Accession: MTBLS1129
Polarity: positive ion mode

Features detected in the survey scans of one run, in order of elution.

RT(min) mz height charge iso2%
6.49 566.313 5.9e3 1 -
6.49 562.245 4.0e3 - -
6.49 247.633 3.5e3 - -
6.49 457.775 3.2e3 - -
6.49 302.633 3.0e3 - -
6.49 389.266 4.1e3 1 -
6.49 272.936 3.4e3 - -
6.50 530.323 9.5e3 1 -
6.50 400.304 4.6e3 - -
6.51 284.297 1.5e4 - -
6.51 198.941 1.2e4 - -
6.51 332.335 1.1e4 - -
6.51 318.881 1.1e4 - -
6.51 321.211 9.5e3 - -
6.51 151.035 7.9e3 - -
6.51 280.096 6.4e3 - -
6.51 500.806 5.6e3 - -
6.51 100.113 3.2e3 - -
6.52 594.351 5.7e3 1 -
6.52 564.297 3.1e3 1 -
6.52 548.370 2.7e3 - -
6.52 581.305 8.8e3 - -
6.52 305.662 4.8e3 2 -
6.53 563.299 3.5e3 - -
6.53 300.992 6.7e3 1 17
6.53 363.319 3.4e3 1 -
6.54 637.266 6.9e3 1 -
6.54 621.296 5.4e3 - -
6.54 510.355 9.3e3 1 -
6.54 319.137 3.2e3 2 -
6.54 82.015 3.0e3 - -
6.55 406.270 8.5e3 1 -
6.55 301.140 7.0e3 - -
6.55 399.178 6.0e3 - -
6.55 257.979 2.6e3 - -
6.56 371.099 3.1e3 1 -
6.56 574.310 2.8e3 1 -
6.56 355.069 2.7e3 - -
6.56 259.153 2.6e3 - -
6.56 491.246 3.5e3 - -
6.57 217.107 4.0e3 - -
6.57 428.341 3.0e3 - -
6.58 398.363 1.1e4 1 -
6.58 272.933 5.8e3 - -
6.58 184.003 7.2e3 - -
6.59 342.336 1.5e4 1 -
6.59 82.019 2.8e3 - -
6.59 627.534 3.2e3 - -
6.60 413.264 2.6e3 - -
6.61 217.104 4.2e3 - -
6.61 326.379 3.5e3 1 -
6.61 824.532 3.1e3 1 -
6.61 273.914 2.6e3 - -
6.61 784.579 2.6e3 - -
6.61 466.325 1.6e4 1 -
6.62 459.219 1.5e4 1 -
6.62 251.636 1.5e4 2 -
6.62 464.531 8.3e3 - -
6.62 292.300 3.1e3 - -
6.62 428.333 2.9e3 - -
6.63 502.261 1.4e4 1 -
6.63 592.326 3.9e3 1 -
6.63 482.235 3.1e3 - -
6.63 270.609 2.7e3 - -
6.63 530.359 9.0e3 1 -
6.64 165.986 4.4e3 - -
6.64 414.358 1.3e4 1 -
6.64 440.410 9.1e3 1 -
6.64 293.663 7.3e3 2 -
6.64 780.508 5.4e3 - -
6.64 570.353 4.6e3 1 -
6.64 217.107 4.4e3 - -
6.65 468.308 1.4e4 1 -
6.65 506.356 9.5e3 1 -
6.65 126.989 3.4e3 - -
6.66 217.104 4.9e3 - -
6.66 341.265 2.8e3 - -
6.67 297.240 3.6e3 - -
6.67 736.483 7.5e3 1 -
6.67 309.278 6.4e3 1 -
6.67 274.656 5.6e3 - -
6.68 82.018 3.0e3 - -
6.70 284.226 1.7e4 1 -
6.70 343.225 7.3e3 1 -
6.70 692.458 7.1e3 1 -
6.70 366.320 3.1e3 1 -
6.71 350.325 1.7e4 1 -
6.71 151.096 7.4e3 1 -
6.71 394.351 4.6e3 1 -
6.71 311.279 3.8e3 1 -
6.71 389.220 3.0e3 1 -
6.71 345.195 2.6e3 - -
6.71 722.502 2.5e3 - -
6.72 267.250 3.0e3 - -
6.73 228.233 6.6e3 - -
6.73 678.477 3.3e3 1 -
6.73 609.342 3.0e3 1 -
6.73 478.388 2.8e3 1 -
6.74 648.431 5.7e3 1 -
6.74 273.663 4.2e3 - -
6.74 452.313 1.6e4 1 6
6.74 634.450 4.7e3 1 -
6.74 542.443 3.0e3 1 -
6.75 272.933 5.2e3 - -
6.75 506.356 3.4e3 - -
6.76 426.357 5.7e3 - -
6.76 217.104 5.3e3 - -
6.76 273.914 3.2e3 - -
6.76 82.015 2.8e3 - -
6.77 590.427 5.7e3 1 -
6.78 604.409 5.1e3 1 -
6.78 282.907 3.6e3 - -
6.79 450.286 4.0e3 - -
6.79 534.391 6.1e3 1 -
6.79 677.338 4.3e3 1 21
6.79 784.580 3.2e3 - -
6.80 490.330 7.7e3 - -
6.80 546.398 5.4e3 - -
6.80 413.271 3.6e3 - -
6.80 229.139 3.3e3 - -
6.80 536.371 4.7e3 - -
6.80 502.376 4.1e3 1 -
6.80 560.381 3.9e3 1 -
6.80 229.142 3.5e3 - -
6.80 394.269 3.3e3 1 -
6.80 218.151 2.7e3 - -
6.81 450.290 3.9e3 - -
6.81 784.587 3.4e3 - -
6.82 463.299 3.1e3 - -
6.82 82.018 2.7e3 - -
6.83 419.275 4.6e3 1 -
6.83 463.306 3.0e3 - -
6.83 343.282 2.8e3 - -
6.84 472.395 3.8e3 - -
6.84 375.249 5.9e3 1 -
6.84 115.963 4.7e3 - -
6.85 339.288 5.5e3 1 -
6.85 169.047 2.9e3 - -
6.85 239.966 6.2e3 - -
6.85 516.355 3.5e3 - -
6.86 360.362 9.9e3 1 -
6.86 346.269 4.5e3 - -
6.86 324.290 3.8e3 - -
6.86 445.336 2.7e3 - -
6.86 346.273 4.0e3 - -
6.86 496.375 3.1e3 - -
6.87 370.270 2.6e3 - -
6.88 450.355 1.4e4 1 -
6.88 520.272 3.4e3 - -
6.88 504.304 6.9e3 - -
6.88 260.641 4.8e3 - -
6.89 413.272 4.0e3 - -
6.89 282.903 3.2e3 - -
6.90 546.356 9.6e3 1 -
6.90 608.324 3.2e3 1 -
6.91 104.107 1.3e4 1 -
6.92 476.373 3.9e3 - -
6.94 784.581 4.2e3 - -
6.94 669.414 2.9e3 - -
6.95 312.363 7.1e3 1 -
6.96 445.331 2.7e3 - -
6.96 627.532 4.4e3 - -
6.96 450.291 3.9e3 - -
6.97 217.104 5.8e3 - -
6.97 225.911 7.3e3 - -
6.97 239.966 5.6e3 - -
6.97 478.330 3.8e3 - -
6.97 297.240 3.6e3 1 -
6.98 309.204 9.9e3 1 -
6.98 198.940 3.8e3 - -
6.98 261.130 3.8e3 - -
7.00 644.498 3.1e3 1 -
7.00 387.204 2.7e3 - -
7.01 338.345 8.2e3 - -
7.01 101.950 6.9e3 - -
7.01 280.099 5.8e3 - -
7.01 100.112 3.7e3 - -
7.01 147.089 3.4e3 - -
7.02 526.445 1.0e4 1 -
7.02 441.188 4.3e3 1 -
7.02 550.386 3.1e3 - -
7.02 782.565 1.6e4 - -
7.02 566.276 1.4e4 1 -
7.02 808.581 1.2e4 1 -
7.02 780.549 8.3e3 1 -
7.02 588.260 5.1e3 - -
7.02 448.288 4.2e3 - -
7.02 302.617 4.0e3 - -
7.02 605.247 2.8e3 - -
7.02 279.612 2.7e3 - -
7.03 501.297 1.5e4 2 -
7.03 538.245 1.3e4 1 -
7.03 518.255 7.0e3 1 -
7.03 583.267 4.7e3 1 -
7.03 290.140 2.9e3 - -
7.03 520.771 2.6e3 - -
7.03 482.721 1.6e4 - -
7.03 461.264 9.8e3 1 -
7.03 500.247 3.9e3 - -
7.03 963.639 3.1e3 1 -
7.04 383.280 2.8e3 - -
7.04 273.163 4.6e3 - -
7.04 556.443 4.3e3 1 -
7.04 514.331 3.6e3 2 -
7.05 541.294 3.9e3 2 -
7.05 303.194 3.2e3 - -
7.05 631.328 1.4e4 1 -
7.05 506.360 1.2e4 1 -
7.05 323.638 9.8e3 2 -
7.05 530.378 8.0e3 - -
7.05 646.276 6.7e3 1 26
7.05 105.109 4.1e3 - -
7.05 630.301 3.2e3 - -
7.06 543.344 1.5e4 2 -
7.06 524.907 9.6e3 1 -
7.06 370.366 5.4e3 1 -
7.06 184.072 4.9e3 - -
7.06 315.650 4.2e3 2 -
7.06 294.187 3.6e3 2 -
7.06 705.582 3.4e3 - -
7.06 554.334 2.8e3 2 -
7.06 283.175 2.8e3 - -
7.06 290.669 1.5e4 2 -
7.06 625.314 9.2e3 - -
7.06 626.302 4.9e3 - -
7.06 614.336 4.6e3 1 -
7.06 552.330 2.8e3 2 -
7.07 735.414 1.5e4 1 11
7.07 592.346 6.2e3 1 22
7.07 332.627 4.7e3 2 -
7.07 311.163 3.1e3 - -
7.07 258.130 3.1e3 - -
7.07 735.421 1.4e4 1 12
7.07 475.281 1.1e4 - -
7.07 512.416 5.8e3 - -
7.07 552.459 3.7e3 - -
7.08 339.288 1.1e4 1 -
7.08 549.251 4.7e3 - -
7.08 473.347 2.8e3 - -
7.08 468.440 6.4e3 1 -
7.08 355.283 3.8e3 - -
7.08 442.390 3.6e3 - -
7.09 501.340 5.0e3 1 -
7.09 476.285 2.7e3 - -
7.09 273.917 3.4e3 - -
7.10 429.320 4.2e3 1 -
7.10 396.382 3.6e3 1 -
7.10 280.098 2.6e3 - -
7.10 407.337 2.6e3 - -
7.11 255.942 5.0e3 - -
7.11 184.002 4.9e3 - -
7.11 239.966 4.0e3 - -
7.12 255.945 4.7e3 - -
7.13 341.265 6.2e3 - -
7.13 385.293 4.3e3 1 -
7.13 371.766 4.0e3 2 -
7.13 367.322 2.7e3 1 -
7.13 752.523 2.6e3 - -
7.13 530.322 6.1e3 1 -
7.13 297.240 4.2e3 - -
7.13 273.646 2.9e3 - -
7.14 398.761 2.7e3 - -
7.15 403.283 1.1e4 1 -
7.15 572.368 1.1e4 - -
7.15 294.671 7.2e3 2 -
7.15 311.258 3.2e3 - -
7.16 450.316 4.8e3 - -
7.16 573.376 2.8e3 - -
7.17 239.966 3.5e3 - -
7.18 217.104 5.5e3 - -
7.18 371.763 4.1e3 - -
7.18 399.770 4.5e3 - -
7.18 412.778 3.9e3 1 -
7.18 478.329 3.1e3 - -
7.19 371.264 9.8e3 - -
7.19 445.337 2.7e3 - -
7.20 383.277 3.1e3 - -
7.20 564.261 4.1e3 - -
7.21 341.304 7.6e3 1 -
7.21 359.150 3.8e3 - -
7.21 325.202 2.9e3 - -
7.21 341.179 1.5e4 1 -
7.21 285.221 2.7e3 - -
7.22 282.635 3.6e3 - -
7.22 258.130 3.0e3 - -
7.22 548.294 7.6e3 1 -
7.22 461.232 6.7e3 1 -
7.22 253.652 4.8e3 - -
7.22 300.288 4.6e3 1 -
7.22 484.250 3.5e3 - -
7.22 485.302 2.9e3 2 -
7.22 312.327 2.8e3 1 -
7.23 490.326 1.0e4 1 -
7.23 522.250 6.7e3 1 54
7.23 534.304 3.5e3 1 27
7.23 572.263 2.8e3 - -
7.23 727.563 2.8e3 - -
7.23 448.318 2.5e3 - -
7.24 294.315 9.0e3 1 -
7.24 388.393 5.6e3 1 -
7.24 751.398 4.5e3 - -
7.24 445.269 4.3e3 1 -
7.24 450.330 3.8e3 1 -
7.24 530.358 4.0e3 1 -
7.24 811.598 3.0e3 - -
7.25 733.403 4.3e3 1 -
7.25 412.775 3.5e3 - -
7.25 379.283 1.0e4 1 -
7.25 401.266 1.0e4 1 -
7.25 274.673 6.4e3 2 -
7.25 209.118 4.1e3 2 -
7.25 463.244 3.4e3 1 -
7.26 104.106 1.3e4 - -
7.27 445.120 3.0e3 1 34
7.27 282.281 3.0e3 - -
7.28 166.106 2.7e3 - -
7.29 279.229 9.9e3 1 -
7.29 317.179 4.7e3 1 -
7.29 133.064 4.2e3 - -
7.29 427.306 3.9e3 - -
7.29 445.336 3.3e3 - -
7.29 225.911 7.0e3 - -
7.30 751.412 6.2e3 - -
7.30 255.942 2.7e3 - -
7.31 217.104 5.7e3 - -
7.31 514.325 4.3e3 - -
7.32 371.766 4.2e3 - -
7.32 534.391 3.2e3 - -
7.32 362.235 3.0e3 - -
7.33 377.265 1.4e4 1 -
7.33 337.273 1.1e4 - -
7.33 263.237 1.1e4 1 -
7.33 439.236 1.0e4 1 -
7.33 536.408 9.9e3 - -
7.33 245.227 6.4e3 - -
7.33 319.194 3.6e3 - -
7.33 460.272 2.8e3 - -
7.34 355.283 7.4e3 1 -
7.34 245.224 5.3e3 - -
7.34 427.300 4.7e3 - -
7.35 340.395 6.4e3 - -
7.35 279.233 5.1e3 - -
7.35 508.438 3.0e3 1 -
7.36 554.478 9.6e3 1 -
7.36 143.959 6.2e3 - -
7.36 311.255 3.0e3 1 -
7.37 326.305 6.4e3 1 -
7.37 217.104 6.1e3 - -
7.37 229.142 4.4e3 - -
7.37 437.194 3.9e3 - -
7.38 201.975 3.1e3 - -
7.38 504.345 2.8e3 - -
7.39 406.268 4.5e3 - -
7.39 538.343 2.9e3 - -
7.40 261.130 4.7e3 - -
7.40 478.328 3.5e3 - -
7.40 338.346 2.6e3 - -
7.40 496.339 2.6e3 - -
7.41 751.395 3.6e3 1 18
7.41 438.310 3.4e3 - -
7.41 461.283 2.7e3 - -
7.42 516.388 3.0e3 - -
7.43 308.189 2.7e3 - -
7.44 369.184 2.7e3 - -
7.44 258.130 2.6e3 - -
7.44 752.528 3.0e3 - -
7.45 546.483 5.1e3 1 -
7.45 166.107 3.5e3 - -
7.46 536.409 5.9e3 - -
7.46 745.591 3.4e3 - -
7.46 497.152 2.7e3 - -
7.46 435.181 8.1e3 1 -
7.46 293.224 4.0e3 1 -
7.46 452.170 2.8e3 - -
7.47 351.217 1.1e4 1 15
7.47 338.340 3.2e3 - -
7.47 832.580 3.0e3 - -
7.47 518.362 2.7e3 1 -
7.47 460.280 4.0e3 - -
7.47 247.167 3.4e3 - -
7.48 480.345 2.6e3 - -
7.49 562.422 4.9e3 1 -
7.49 491.274 3.1e3 - -
7.49 384.308 2.9e3 - -
7.49 258.133 2.7e3 - -
7.49 679.416 5.5e3 1 -
7.49 229.142 4.7e3 - -
7.50 378.298 4.8e3 1 -
7.50 428.335 5.8e3 - -
7.50 516.381 3.0e3 1 -
7.51 332.336 1.1e4 - -
7.51 338.346 7.8e3 - -
7.51 151.035 7.1e3 - -
7.51 280.099 6.9e3 - -
7.51 255.948 6.8e3 - -
7.51 310.312 4.1e3 - -
7.51 77.039 3.6e3 - -
7.51 382.317 3.0e3 - -
7.51 437.302 1.7e4 1 6
7.51 727.562 3.7e3 - -
